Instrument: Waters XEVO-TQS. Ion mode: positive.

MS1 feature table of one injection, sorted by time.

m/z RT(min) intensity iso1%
759.723 13.25 7.2e6 -
331.555 13.41 9.0e6 -
334.884 13.46 9.7e6 -
686.499 13.46 7.8e6 -
363.179 13.46 7.3e6 -
759.595 13.52 8.5e6 -
570.963 13.52 8.3e6 -
335.204 13.57 8.2e6 -
686.435 13.57 7.7e6 -
571.155 13.68 8.1e6 -
362.986 13.68 7.5e6 -
542.670 13.73 7.7e6 -
571.347 13.78 7.9e6 -
141.994 13.83 1.1e7 -
141.802 13.83 9.6e6 -
760.043 13.83 7.9e6 -
335.268 13.83 7.6e6 -
430.393 13.89 1.0e7 -
142.122 13.89 1.0e7 -
142.058 13.89 9.3e6 -
535.629 13.89 7.7e6 -
759.723 13.89 7.5e6 -
687.267 13.94 7.5e6 -
759.467 13.99 8.5e6 -
759.339 13.99 8.0e6 -
535.565 13.99 7.2e6 -
142.186 14.04 8.3e6 -
123.939 14.10 8.8e6 -
759.595 14.10 8.6e6 -
141.930 14.15 9.8e6 -
267.794 14.26 8.9e6 -
139.241 14.26 8.9e6 -
686.627 14.26 7.5e6 -
97.945 14.31 8.4e6 -
141.866 14.36 8.9e6 -
124.131 14.36 7.6e6 -
757.483 14.36 7.5e6 -
389.040 14.47 8.1e6 -
123.875 14.52 7.2e6 -
460.736 14.57 8.5e6 -
335.140 14.57 7.2e6 -
138.857 14.62 9.4e6 -
98.074 14.62 7.2e6 -
760.171 14.68 8.0e6 -
535.885 14.73 8.5e6 -
